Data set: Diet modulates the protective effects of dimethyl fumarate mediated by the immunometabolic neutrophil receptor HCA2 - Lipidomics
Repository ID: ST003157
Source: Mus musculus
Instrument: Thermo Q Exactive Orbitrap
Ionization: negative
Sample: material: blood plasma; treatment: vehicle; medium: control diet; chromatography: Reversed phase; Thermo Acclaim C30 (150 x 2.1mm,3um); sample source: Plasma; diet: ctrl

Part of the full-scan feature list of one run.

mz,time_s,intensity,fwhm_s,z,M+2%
1570.877,831,1.2e5,9,2,-
892.924,831,1.1e5,14,2,-
1808.831,831,1.0e5,14,1,49
1639.868,831,9.7e4,9,-,-
1550.897,831,9.7e4,16,1,34
960.913,831,9.2e4,16,2,-
1618.887,831,8.6e4,14,1,-
1673.361,831,7.9e4,11,-,-
1061.642,831,7.5e4,20,1,-
1136.862,831,7.2e4,9,-,-
932.710,831,6.9e4,9,-,-
723.597,831,6.9e4,9,-,-
1028.901,831,6.6e4,14,2,-
1707.857,831,6.6e4,9,-,-
962.720,831,6.6e4,11,-,-
1387.567,831,6.2e4,18,1,-
1662.830,831,5.9e4,11,1,93
970.618,831,5.9e4,14,1,70
1129.630,831,5.9e4,23,1,-
901.619,831,5.3e4,9,1,60
1595.846,831,5.1e4,11,1,-
673.577,831,5.1e4,11,-,-
1258.762,831,4.8e4,9,-,-
762.568,831,4.7e4,16,-,-
1686.878,831,4.7e4,16,1,-
367.225,831,4.6e4,11,-,-
1526.851,831,4.4e4,11,1,-
858.931,831,4.4e4,11,-,-
1553.866,831,4.2e4,9,-,-
367.476,831,4.2e4,11,-,-
1689.848,831,4.2e4,11,-,-
1621.855,831,4.0e4,11,-,-
1241.560,831,3.9e4,18,-,-
857.679,834,4.2e5,29,1,-
610.581,834,3.3e5,11,1,-
956.670,834,2.9e5,11,1,-
656.587,834,1.8e5,11,1,-
993.655,834,8.9e4,18,1,-
1024.659,834,7.9e4,11,1,-
994.906,834,7.6e4,16,2,-
1197.619,834,5.3e4,25,-,-
646.557,834,4.7e4,11,-,-
756.947,834,3.6e4,11,-,-
1452.901,836,1.6e5,13,1,41
734.501,836,1.3e5,91,-,-
1219.810,836,9.2e4,9,1,-
1076.708,836,5.9e4,16,1,-
788.585,838,2.2e5,18,1,-
1008.719,838,1.7e5,18,1,27
790.544,838,1.0e5,13,1,-
695.550,838,7.2e4,11,1,-
828.597,840,5.3e5,15,1,-
846.568,840,2.9e5,13,1,13
820.613,840,2.5e5,21,1,17
1500.922,840,2.1e5,13,1,39
849.675,840,1.9e5,15,1,-
914.556,840,1.6e5,13,1,16
982.544,840,1.2e5,15,1,-
896.584,840,1.2e5,15,1,-
1050.531,840,9.7e4,13,1,-
964.573,840,6.6e4,15,1,-
1118.519,840,5.3e4,22,1,-
1032.561,840,5.0e4,13,1,-
1100.548,840,4.6e4,11,1,-
1186.507,840,4.2e4,11,-,-
856.573,840,3.9e4,11,-,-
918.665,842,1.5e5,21,1,-
512.802,842,1.4e5,9,-,-
352.855,842,1.1e5,9,-,-
873.678,842,1.1e5,18,1,-
500.787,842,8.8e4,11,-,-
865.620,842,7.6e4,18,-,-
740.564,842,6.2e4,13,1,-
870.653,842,4.1e4,11,-,-
986.653,842,3.7e4,21,-,-
816.662,845,7.0e5,11,-,-
766.580,845,3.9e5,14,1,13
862.669,845,3.8e5,13,1,17
930.657,845,1.3e5,11,1,-
852.637,845,1.2e5,11,1,44
1265.817,845,9.0e4,15,1,30
834.568,845,8.3e4,11,1,-
790.600,845,4.7e4,27,-,-
902.557,845,4.4e4,11,1,-
998.645,845,4.2e4,9,-,-
757.626,847,1.8e5,19,1,14
953.625,847,1.5e5,19,1,15
662.613,847,1.3e5,13,1,-
1021.614,847,1.0e5,19,1,-
708.619,847,8.1e4,11,1,-
1089.601,847,7.9e4,21,1,-
1157.590,847,6.5e4,21,1,-
892.458,847,5.2e4,86,-,-
1225.579,847,4.4e4,21,1,-
970.545,847,4.0e4,9,-,-
698.590,847,3.8e4,10,-,-
1293.568,847,3.6e4,21,1,-
885.641,849,2.8e5,23,1,13
1178.785,849,4.4e4,10,1,-
792.593,849,3.9e4,11,1,-
